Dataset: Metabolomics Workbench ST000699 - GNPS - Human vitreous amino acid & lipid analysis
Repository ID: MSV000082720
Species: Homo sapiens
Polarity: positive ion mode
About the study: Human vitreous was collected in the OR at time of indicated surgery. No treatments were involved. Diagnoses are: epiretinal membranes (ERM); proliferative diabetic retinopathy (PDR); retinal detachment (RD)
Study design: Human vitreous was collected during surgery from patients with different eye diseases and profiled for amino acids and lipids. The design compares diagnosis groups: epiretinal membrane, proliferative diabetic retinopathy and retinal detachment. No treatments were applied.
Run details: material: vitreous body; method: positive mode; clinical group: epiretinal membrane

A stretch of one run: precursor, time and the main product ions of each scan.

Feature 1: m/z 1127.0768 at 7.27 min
[574.515,100];[575.519,98];[575.620,1]

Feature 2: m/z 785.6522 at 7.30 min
[146.981,2];[184.073,29];[395.280,2];[413.267,6];[537.404,1];[579.535,1];[580.540,5];[601.515,3];[602.520,13];[725.519,4];[726.468,1];[726.513,23];[785.646,100]

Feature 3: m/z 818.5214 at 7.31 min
[327.289,2];[432.219,1];[445.206,4];[463.209,2];[488.245,3];[506.241,1];[715.455,19];[758.499,100];[759.518,1];[776.510,13];[818.521,46]

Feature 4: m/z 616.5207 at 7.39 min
[102.129,67];[281.018,7];[282.014,12];[283.014,23];[431.269,6];[441.309,6];[442.717,9];[487.333,11];[497.372,7];[523.247,9];[543.407,26];[556.515,10];[565.348,29];[581.342,14];[581.382,35];[599.374,13];[599.459,100];[616.524,69]

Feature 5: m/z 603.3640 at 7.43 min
[88.114,100];[89.118,14];[215.147,8];[223.047,6];[241.199,10];[271.213,18];[279.112,44];[329.259,6];[335.193,16];[349.237,12];[441.386,7];[442.334,9];[521.378,36];[521.401,10];[543.215,25];[547.240,8];[598.709,13];[603.360,55]

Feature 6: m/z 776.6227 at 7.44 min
[184.074,17];[198.091,1];[281.055,1];[343.016,1];[355.071,4];[356.068,2];[357.072,2];[371.102,3];[372.102,2];[373.098,3];[429.089,2];[430.087,1];[431.089,2];[445.120,1];[446.130,1];[447.118,2];[716.456,1];[776.616,100]

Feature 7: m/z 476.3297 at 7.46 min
[235.051,16];[291.114,30];[347.177,86];[403.240,52];[459.302,100];[476.325,25]

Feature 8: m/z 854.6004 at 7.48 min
[88.115,3];[149.024,4];[203.150,2];[219.174,100];[233.189,6];[391.289,8];[418.274,2];[447.340,10];[464.364,3];[636.436,2];[784.518,42];[794.469,8];[798.507,4];[798.546,10];[829.787,3];[836.563,4];[837.537,3];[854.592,73]

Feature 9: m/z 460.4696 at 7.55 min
[57.073,5];[69.047,3];[88.113,4];[89.060,5];[107.071,12];[127.111,13];[155.144,4];[261.244,3];[271.191,62];[275.260,7];[299.185,9];[299.221,100];[327.254,46];[355.244,3];[355.284,41];[363.311,4];[443.444,7];[460.469,18]

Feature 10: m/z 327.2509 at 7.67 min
[57.073,12];[98.990,3];[127.111,12];[152.061,9];[153.071,4];[171.074,2];[202.076,2];[215.028,4];[215.074,2];[224.968,3];[228.093,3];[233.037,2];[251.002,1];[251.048,7];[266.992,4];[310.197,1];[310.228,4];[327.253,100]

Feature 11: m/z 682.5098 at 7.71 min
[440.207,1];[441.209,2];[495.261,1];[496.269,7];[497.274,9];[551.322,1];[552.331,7];[553.333,16];[608.393,6];[609.397,26];[663.330,1];[664.453,4];[665.459,100]

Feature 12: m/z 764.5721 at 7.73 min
[102.129,16];[579.533,26];[764.572,100]

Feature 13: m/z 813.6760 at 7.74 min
[184.072,24];[413.264,7];[630.554,1];[813.684,100]

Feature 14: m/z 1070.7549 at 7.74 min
[551.322,4];[607.389,9];[663.452,100];[680.479,26];[1070.767,17]

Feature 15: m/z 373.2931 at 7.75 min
[57.075,2];[59.065,10];[88.117,3];[97.069,11];[98.976,19];[222.795,4];[222.899,16];[227.176,12];[245.228,9];[263.236,4];[268.979,18];[271.939,100];[271.972,13];[289.948,9];[355.280,16];[356.116,60]

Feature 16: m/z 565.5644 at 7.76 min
[59.063,1];[120.977,1];[193.002,2];[273.185,1];[274.196,1];[281.297,10];[282.281,27];[282.307,2];[299.304,11];[309.327,11];[310.309,27];[327.331,3];[327.348,5];[361.177,4];[362.189,5];[548.346,4];[548.384,7];[565.562,100]

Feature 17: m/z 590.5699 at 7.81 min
[59.061,1];[89.062,3];[107.074,1];[133.087,6];[151.111,1];[177.106,1];[195.121,26];[200.237,12];[209.115,1];[291.233,1];[359.302,1];[377.326,4];[391.309,1];[391.335,2];[555.502,1];[573.392,4];[573.430,1];[590.570,100]

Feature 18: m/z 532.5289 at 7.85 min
[55.021,2];[85.099,1];[89.008,3];[115.022,4];[143.015,29];[151.096,6];[161.025,3];[327.257,2];[329.214,34];[333.290,2];[343.210,1];[347.229,2];[371.240,4];[385.258,1];[497.380,2];[515.410,100];[532.530,23]

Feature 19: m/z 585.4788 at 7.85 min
[59.063,30];[195.060,2];[265.250,29];[266.254,17];[283.272,5];[284.263,17];[285.271,10];[286.274,10];[413.265,6];[525.457,7];[550.531,7];[568.530,36];[585.471,100]

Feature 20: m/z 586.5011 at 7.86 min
[59.062,4];[88.113,70];[127.115,3];[133.085,7];[239.245,6];[299.261,4];[313.278,34];[327.272,3];[355.298,3];[383.320,8];[397.293,8];[425.318,5];[425.333,3];[425.354,30];[425.370,5];[551.498,100];[569.423,15];[586.497,74]

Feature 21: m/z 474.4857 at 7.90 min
[57.072,10];[89.062,22];[107.069,53];[201.145,21];[299.229,27];[313.196,18];[313.231,14];[313.251,8];[313.272,41];[327.254,22];[355.284,25];[377.326,21];[394.343,7];[414.273,15];[439.377,100];[439.392,34];[457.458,30];[474.479,69]

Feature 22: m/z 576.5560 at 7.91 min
[59.059,2];[59.067,1];[60.066,1];[88.110,1];[89.060,4];[117.097,2];[133.086,9];[271.258,1];[289.267,1];[329.302,4];[496.432,3];[576.555,100]

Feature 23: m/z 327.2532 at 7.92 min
[57.072,10];[67.059,1];[77.040,2];[98.985,4];[127.115,18];[152.057,2];[153.067,5];[215.022,5];[224.973,5];[233.037,5];[251.041,5];[251.060,4];[266.980,10];[266.996,3];[327.253,100]

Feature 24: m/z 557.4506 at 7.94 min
[59.063,47];[85.100,2];[167.157,14];[413.261,33];[557.453,100]

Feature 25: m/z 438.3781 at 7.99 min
[88.113,8];[89.063,13];[89.116,1];[133.081,16];[155.030,5];[173.044,24];[239.147,76];[239.160,11];[257.969,2];[272.013,5];[274.969,2];[397.281,24];[397.307,5];[421.345,100];[438.384,99]

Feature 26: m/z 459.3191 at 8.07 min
[69.046,84];[156.170,4];[256.967,5];[301.084,6];[335.000,6];[338.965,18];[354.913,5];[380.854,6];[380.910,3];[391.282,6];[396.914,5];[396.969,3];[398.910,18];[398.990,3];[399.302,5];[399.318,8];[414.975,5];[459.321,100]

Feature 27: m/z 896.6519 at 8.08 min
[203.146,2];[219.173,100];[414.273,2];[506.529,2];[784.524,80];[808.877,1];[840.576,5];[840.595,7];[896.655,10]

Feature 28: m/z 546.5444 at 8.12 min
[89.059,5];[127.111,7];[133.088,6];[151.097,46];[155.143,7];[156.144,6];[327.255,7];[328.256,8];[347.313,5];[355.285,25];[356.287,51];[357.290,58];[383.313,11];[384.321,27];[385.320,42];[427.310,10];[529.361,7];[546.543,100]

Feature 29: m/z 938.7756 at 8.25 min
[113.133,2];[149.024,11];[149.058,2];[167.033,4];[167.069,2];[261.150,4];[279.159,8];[391.284,100];[408.311,4];[419.353,20];[475.415,37];[531.480,6];[548.502,53];[938.779,24]

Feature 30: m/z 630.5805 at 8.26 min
[88.115,2];[100.114,16];[183.169,1];[348.326,2];[384.329,2];[385.331,3];[411.338,1];[412.352,5];[413.348,7];[439.382,1];[440.371,4];[441.388,4];[467.400,1];[468.407,4];[469.420,5];[613.277,2];[613.455,1];[630.581,100]

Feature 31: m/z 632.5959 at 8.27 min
[88.112,4];[100.111,5];[101.118,7];[102.129,100];[572.204,3]

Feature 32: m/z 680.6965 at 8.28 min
[88.114,2];[439.204,4];[495.267,20];[551.326,20];[593.594,1];[607.392,29];[663.452,100];[680.699,10]

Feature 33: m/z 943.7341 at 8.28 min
[411.931,1];[413.266,100];[553.457,33];[943.733,49]

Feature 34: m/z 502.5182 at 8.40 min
[88.114,40];[89.061,19];[107.070,71];[109.084,9];[113.064,9];[127.119,18];[229.144,12];[229.179,28];[289.271,14];[303.292,30];[313.236,46];[327.259,95];[341.232,100];[341.267,98];[355.282,58];[467.406,64];[485.485,26];[502.516,90]

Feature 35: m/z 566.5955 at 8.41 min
[59.064,18];[102.128,2];[345.373,8];[392.334,4];[508.546,10];[549.570,44];[566.593,100]

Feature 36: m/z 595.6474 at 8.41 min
[59.064,3];[88.114,100];[488.054,2];[508.546,10];[518.462,3];[578.490,69];[595.641,71]

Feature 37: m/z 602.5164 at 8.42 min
[59.060,2];[88.113,89];[102.131,4];[127.126,3];[195.112,5];[212.123,4];[217.120,11];[328.250,5];[441.382,6];[602.518,100]

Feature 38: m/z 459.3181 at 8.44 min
[59.063,2];[69.046,100];[88.118,5];[174.847,2];[256.970,35];[338.966,25];[355.036,18];[356.970,14];[391.287,15];[398.967,11];[399.300,4];[403.202,7];[414.979,4]

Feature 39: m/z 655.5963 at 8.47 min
[59.062,29];[129.097,1];[355.288,6];[494.432,16];[522.456,5];[525.189,9];[526.201,16];[581.238,5];[582.232,15];[582.273,10];[595.448,10];[638.309,58];[638.330,3];[655.589,100]

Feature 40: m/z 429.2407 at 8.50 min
[88.113,6];[98.976,2];[102.127,2];[220.998,2];[227.180,3];[238.903,4];[281.022,5];[308.983,2];[322.893,3];[322.950,3];[324.912,2];[324.995,6];[346.981,3];[368.979,6];[383.336,2];[385.016,3];[411.277,4];[429.240,100]

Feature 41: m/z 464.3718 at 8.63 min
[74.098,100];[88.115,8];[149.023,21];[149.046,3];[171.135,15];[223.059,4];[256.009,3];[307.189,3];[343.011,19];[382.286,3];[429.092,7];[429.376,3];[431.089,28];[435.343,3];[447.118,23];[447.133,5];[447.345,23];[464.371,100]

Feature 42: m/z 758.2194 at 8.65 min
[147.065,1];[149.044,1];[207.033,1];[221.083,3];[225.042,1];[266.999,1];[281.051,13];[295.105,1];[299.061,3];[326.965,1];[341.017,7];[355.070,5];[359.028,1];[415.035,5];[429.088,9];[475.008,1];[503.107,13];[758.221,100]

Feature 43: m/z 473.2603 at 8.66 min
[59.063,24];[83.064,3];[147.121,3];[222.922,5];[352.875,6];[413.261,42];[413.293,7];[473.264,100]

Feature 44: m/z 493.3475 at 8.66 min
[60.083,3];[102.128,65];[103.088,1];[103.131,15];[127.112,2];[220.966,1];[308.106,1];[327.249,9];[349.238,9];[391.277,3];[405.018,1];[414.963,1];[420.237,2];[476.304,4];[493.348,100]

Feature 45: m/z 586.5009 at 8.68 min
[57.070,1];[59.064,9];[85.101,1];[88.113,75];[133.087,3];[196.109,1];[313.309,2];[325.201,1];[327.258,9];[383.316,4];[397.292,3];[397.315,4];[425.331,4];[425.361,24];[425.385,2];[569.435,8];[569.496,1];[586.501,100]

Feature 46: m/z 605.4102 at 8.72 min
[147.119,1];[215.125,1];[223.047,1];[235.047,1];[271.206,1];[279.117,2];[291.122,1];[305.134,1];[335.176,2];[343.178,1];[361.190,1];[399.248,2];[405.293,1];[414.275,1];[441.291,3];[545.340,1];[549.345,2];[605.411,100]

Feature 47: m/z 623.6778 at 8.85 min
[59.064,6];[88.113,77];[102.135,3];[233.073,3];[474.396,6];[503.311,3];[536.506,5];[536.570,9];[545.278,10];[554.495,2];[563.285,9];[588.337,2];[605.628,3];[606.526,3];[606.572,6];[606.629,24];[606.664,2];[623.679,100]

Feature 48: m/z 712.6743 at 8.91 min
[88.113,35];[102.126,6];[102.136,1];[310.305,2];[322.300,3];[383.349,4];[414.273,4];[439.379,4];[453.348,4];[495.452,4];[551.500,1];[588.747,3];[615.482,7];[694.620,4];[694.686,19];[695.420,1];[695.591,1];[712.677,100]

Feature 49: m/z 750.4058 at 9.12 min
[88.112,2];[693.336,1];[709.378,100];[750.409,13]

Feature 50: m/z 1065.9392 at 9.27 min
[113.133,1];[149.023,10];[167.034,3];[261.148,3];[279.159,7];[360.352,4];[391.285,100];[392.290,1];[408.311,4];[640.628,71];[658.638,4];[675.665,27];[1065.941,22]

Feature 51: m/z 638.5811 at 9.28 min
[71.087,5];[453.122,15];[509.178,45];[565.242,9];[621.293,13];[621.316,100];[621.643,9]

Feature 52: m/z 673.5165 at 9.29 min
[281.279,2];[358.338,12];[358.357,4];[638.614,100];[640.633,4];[656.659,3];[664.654,14]

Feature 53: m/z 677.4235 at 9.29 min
[360.352,16];[361.356,20];[362.359,5];[640.627,3];[641.631,100];[642.635,83];[659.646,1];[660.634,1]

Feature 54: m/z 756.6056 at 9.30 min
[337.242,22];[338.239,1];[355.251,8];[365.141,1];[373.264,1];[381.270,1];[397.291,2];[397.309,1];[415.305,1];[416.309,2];[633.547,1];[636.529,1];[696.585,50];[698.597,1];[714.600,5];[756.608,100]

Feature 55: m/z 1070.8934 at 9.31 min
[413.266,94];[414.268,1];[663.453,2];[679.626,1];[680.621,100];[1070.895,79]

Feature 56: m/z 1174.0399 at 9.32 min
[327.255,11];[355.282,19];[516.424,100];[517.427,1];[640.630,16];[675.663,7];[680.615,2];[680.638,1];[1174.053,20]

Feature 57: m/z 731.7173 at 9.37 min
[74.099,15];[102.134,2];[261.107,1];[341.256,1];[341.268,2];[666.407,1];[696.470,1];[714.510,6];[731.721,100]

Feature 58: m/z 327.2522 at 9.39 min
[57.072,7];[88.110,2];[109.104,2];[127.112,13];[152.063,5];[153.069,3];[168.056,2];[180.966,2];[215.023,4];[224.977,9];[229.097,2];[233.041,2];[250.998,3];[251.048,4];[266.992,19];[292.214,3];[310.232,3];[327.254,100]

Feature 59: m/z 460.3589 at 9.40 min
[57.073,6];[69.047,4];[88.115,6];[109.103,5];[127.109,3];[127.116,13];[155.142,6];[201.133,4];[271.189,44];[299.189,7];[299.221,100];[327.252,58];[355.282,45];[363.309,7];[425.317,5];[425.360,4];[443.244,3];[460.363,68]

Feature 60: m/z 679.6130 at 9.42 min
[59.063,2];[362.357,1];[521.373,1];[577.339,3];[581.557,3];[582.478,1];[643.631,1];[644.641,7];[661.666,1];[662.445,1];[662.712,2];[679.614,100]
